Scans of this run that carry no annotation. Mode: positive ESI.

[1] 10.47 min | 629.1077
627.414:100 621.419:89 447.294:83 505.338:78 389.252:71 117.096:51 409.269:50 438.293:49 175.136:47 563.377:46

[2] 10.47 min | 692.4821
688.969:100 689.466:81 689.215:79 447.296:60 389.251:55 157.126:52 117.096:50 621.419:49 108.089:46 175.137:40

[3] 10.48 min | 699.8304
643.435:100 439.280:78 643.773:77 468.302:72 644.108:66 410.259:62 697.458:56 409.270:55 526.344:54 438.289:52

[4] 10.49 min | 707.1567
707.148:100 447.296:1 117.095:1 389.254:1 468.304:1 563.377:1 679.466:1 497.320:1 409.272:1 410.262:1

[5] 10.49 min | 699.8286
697.462:100 644.109:92 439.280:87 410.260:83 643.435:81 447.297:75 677.796:75 468.300:73 643.776:69 117.096:63

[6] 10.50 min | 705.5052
702.138:100 702.475:92 701.805:70 679.464:26 447.292:26 468.302:25 410.260:25 702.803:24 621.421:22 439.283:21

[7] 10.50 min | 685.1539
417.267:100 117.095:95 446.287:94 438.292:82 447.297:80 533.352:80 628.762:80 424.274:79 504.330:76 389.253:75

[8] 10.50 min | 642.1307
447.295:100 639.439:81 505.336:81 389.252:78 433.278:71 563.369:69 621.420:66 375.238:64 489.328:63 639.097:59

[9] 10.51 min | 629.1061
629.097:100 389.253:1 447.293:1 563.377:1 505.336:1 621.421:1 117.096:1 438.292:1 467.311:1 380.248:1

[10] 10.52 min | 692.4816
688.967:100 689.218:56 447.296:55 389.254:45 417.268:42 679.459:41 621.420:40 117.095:37 563.375:37 504.330:35

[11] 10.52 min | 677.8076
675.198:100 675.449:93 674.946:91 675.699:57 117.095:44 447.295:37 563.374:29 621.418:28 505.334:26 409.268:25

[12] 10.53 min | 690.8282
688.714:100 688.966:89 688.466:87 687.460:60 689.217:53 687.798:48 447.295:31 688.135:23 417.268:22 679.461:21

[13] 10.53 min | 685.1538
446.287:100 447.295:96 389.254:88 475.306:74 417.266:73 117.096:73 505.338:71 629.432:68 175.137:67 438.291:67

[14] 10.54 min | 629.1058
447.294:100 621.418:97 505.335:93 563.377:85 389.253:85 117.095:62 438.289:62 409.271:55 467.311:52 380.248:47

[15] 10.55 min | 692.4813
688.964:100 447.294:56 689.464:53 689.709:53 689.217:50 505.333:50 621.417:46 679.457:41 467.313:39 446.288:37

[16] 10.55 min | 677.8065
675.443:100 675.194:96 447.296:71 117.095:65 674.942:55 675.696:54 419.261:49 505.332:48 409.266:47 395.254:47

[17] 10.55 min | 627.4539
447.294:100 505.334:85 389.252:83 621.419:80 563.378:72 380.246:53 409.266:49 175.135:46 624.428:44 467.310:44

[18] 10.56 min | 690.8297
688.714:100 688.965:86 688.465:69 689.218:54 687.462:47 687.794:46 687.125:31 447.294:22 389.250:19 563.377:17

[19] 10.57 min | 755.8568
677.457:100 447.296:100 740.840:86 741.170:79 454.287:77 439.284:76 186.125:73 563.378:72 679.462:70 117.096:66

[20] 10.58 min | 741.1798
692.461:100 692.135:86 115.080:64 175.138:60 505.335:58 737.487:58 157.125:56 133.088:55 395.258:55 405.238:54

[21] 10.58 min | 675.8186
505.337:100 447.295:97 673.457:91 673.963:85 672.791:82 424.275:81 389.254:79 621.422:78 673.714:72 563.378:70

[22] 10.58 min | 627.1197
447.294:100 505.335:82 389.252:77 621.416:72 409.272:71 563.380:58 438.291:57 467.315:43 467.812:42 117.095:40

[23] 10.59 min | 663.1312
117.095:100 447.295:60 175.136:59 661.460:55 505.329:51 621.421:45 563.378:43 108.090:42 409.273:41 389.250:41

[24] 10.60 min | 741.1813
737.499:100 175.136:75 475.308:74 490.323:73 424.275:68 389.254:65 692.469:64 461.296:64 692.142:61 99.085:61

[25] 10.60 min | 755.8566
755.846:100 740.836:1 741.167:1 741.504:1 117.095:1 505.337:1 409.269:1 541.347:1 454.287:1 389.250:1

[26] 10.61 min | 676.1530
673.964:100 673.458:98 673.713:86 424.275:76 511.340:72 389.253:69 505.335:68 447.293:68 467.308:60 438.294:60

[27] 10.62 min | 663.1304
447.293:100 505.337:87 389.252:84 621.417:80 117.095:74 175.137:68 489.325:64 460.304:62 661.454:60 409.271:60

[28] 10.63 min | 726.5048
117.096:100 724.991:97 504.330:87 511.343:84 677.458:77 497.321:74 722.978:72 723.483:67 447.295:65 677.793:65

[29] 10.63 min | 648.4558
447.296:100 628.764:100 505.334:89 629.097:81 175.138:78 117.095:68 389.252:68 563.380:68 621.417:67 108.091:54

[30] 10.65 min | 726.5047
677.794:100 439.281:95 724.988:91 505.332:88 447.289:86 410.261:83 389.250:80 621.418:80 117.095:77 468.302:74

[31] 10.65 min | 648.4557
447.292:100 505.332:83 563.376:80 628.765:76 389.254:69 157.125:68 629.093:66 117.094:63 621.414:61 409.267:57

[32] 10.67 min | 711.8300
710.237:100 709.985:64 117.094:31 692.468:28 662.790:25 504.330:24 709.740:23 663.126:23 447.291:22 496.331:21

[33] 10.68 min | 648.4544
505.334:100 447.294:94 117.095:76 389.254:73 563.374:72 621.417:58 467.308:52 496.328:51 380.250:50 438.286:46

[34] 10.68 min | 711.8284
710.234:100 709.984:73 117.095:31 663.118:29 447.293:28 621.417:27 663.454:26 505.335:26 709.491:24 709.739:22

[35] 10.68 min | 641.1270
447.293:100 389.254:94 467.310:94 409.268:86 438.290:84 380.248:80 496.329:68 117.095:65 438.793:59 505.335:58

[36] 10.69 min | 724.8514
721.483:100 721.149:49 721.819:47 722.155:19 563.374:19 439.277:17 410.260:16 722.498:16 175.136:15 526.345:14

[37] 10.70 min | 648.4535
648.445:100 447.296:2 621.419:1 505.336:1 389.254:1 409.271:1 645.679:1 467.311:1 563.376:1 438.289:1

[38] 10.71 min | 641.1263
447.296:100 438.290:94 409.268:91 389.253:82 496.335:71 380.251:67 467.313:59 505.335:59 438.793:54 525.356:51

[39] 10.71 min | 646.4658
505.336:100 447.293:98 563.378:65 389.254:64 438.291:64 117.095:62 621.417:59 409.269:51 467.312:51 496.332:50

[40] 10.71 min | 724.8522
721.485:100 721.820:66 721.152:60 722.156:27 526.342:24 563.378:22 447.296:21 721.731:20 409.269:19 468.296:19

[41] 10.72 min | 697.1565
677.460:100 678.453:86 677.799:86 447.294:75 678.956:73 117.094:71 678.128:68 505.337:59 233.177:50 695.481:49

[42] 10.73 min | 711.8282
711.819:100 710.236:2 389.254:1 709.988:1 447.296:1 446.288:1 621.418:1 475.308:1 175.138:1 467.312:1

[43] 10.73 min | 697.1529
697.143:100 648.444:1 677.462:1 447.295:1 621.418:1 419.264:1 563.380:1 87.049:1 677.795:1 380.251:1

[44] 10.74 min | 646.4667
447.294:100 505.336:84 389.254:80 438.291:78 563.376:77 621.419:63 409.269:62 496.332:62 467.311:59 380.250:52

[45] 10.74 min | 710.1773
707.144:100 706.810:78 707.482:55 706.473:44 389.253:38 447.294:36 504.328:35 679.462:34 505.337:30 417.271:29

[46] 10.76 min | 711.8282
711.818:100 710.233:1 709.986:1 447.293:1 475.309:1 417.266:1 563.376:1 389.251:1 505.334:1 438.291:1

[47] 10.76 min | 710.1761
707.145:100 706.810:99 706.477:74 707.478:62 504.329:48 447.295:42 417.267:41 475.307:35 388.243:35 621.422:33

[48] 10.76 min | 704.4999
648.110:100 648.443:93 648.774:51 475.310:48 446.287:45 409.271:38 417.264:35 438.290:35 447.295:34 504.327:34

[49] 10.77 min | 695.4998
692.470:100 692.137:72 692.806:69 505.335:50 117.095:46 447.296:43 648.114:43 496.330:41 693.461:41 511.336:41

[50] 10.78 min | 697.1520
697.143:100 447.294:1 467.312:1 511.336:1 409.269:1 395.255:1 389.254:1 563.380:1 679.457:1 505.332:1

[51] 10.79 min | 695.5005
692.468:100 424.276:66 447.295:66 482.318:65 563.375:63 453.294:58 117.096:56 389.256:55 692.134:54 679.461:53

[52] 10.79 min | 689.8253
453.297:100 482.315:84 409.271:75 117.095:69 688.222:69 395.251:67 447.298:67 438.289:58 511.339:57 648.107:56

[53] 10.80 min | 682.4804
678.951:100 680.718:85 680.970:77 680.468:77 662.784:53 663.118:50 679.197:43 679.449:38 663.455:33 505.331:31

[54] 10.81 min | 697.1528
697.143:100 453.297:1 482.316:1 447.297:1 424.275:1 505.338:1 496.330:1 438.290:1 679.458:1 651.427:1

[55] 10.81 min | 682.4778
680.718:100 678.947:88 679.456:72 680.969:67 680.467:63 679.197:50 447.292:27 662.780:25 157.126:24 663.121:24

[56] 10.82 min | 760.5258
760.517:100 711.825:2 758.019:2 757.771:1 758.517:1 711.481:1 490.314:1 696.805:1 757.519:1 758.262:1

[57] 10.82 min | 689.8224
453.298:100 409.270:79 419.264:79 395.252:70 380.247:69 117.095:65 424.272:64 467.311:61 482.316:59 505.338:55

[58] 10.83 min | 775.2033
697.142:100 737.506:72 696.806:70 760.179:66 697.474:63 697.810:61 409.274:49 496.332:47 133.090:45 389.253:45

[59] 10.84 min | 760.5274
760.518:100 758.262:1 711.823:1 696.805:1 757.765:1 745.504:1 758.021:1 157.108:1 758.517:1 117.095:1

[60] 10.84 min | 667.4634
667.456:100 648.110:11 648.447:11 648.782:7 663.787:4 649.116:4 664.122:3 447.295:3 438.295:2 467.315:2

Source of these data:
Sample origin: Mus musculus
Mass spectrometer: impact
Study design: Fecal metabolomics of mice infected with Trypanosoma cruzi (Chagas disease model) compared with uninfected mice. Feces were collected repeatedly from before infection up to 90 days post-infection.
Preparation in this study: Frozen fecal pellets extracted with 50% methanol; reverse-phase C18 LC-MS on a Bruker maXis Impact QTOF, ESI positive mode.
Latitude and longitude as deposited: 32.84 N, 117.26 W
Extract: 50% methanol
Time: day 14 post-infection
Method: LC-MS C18 positive ESI, maXis Impact
Health: Chagas disease (infected)
Material: feces
Infection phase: post
Treatment: Trypanosoma cruzi infection (CL+Luc)
MassIVE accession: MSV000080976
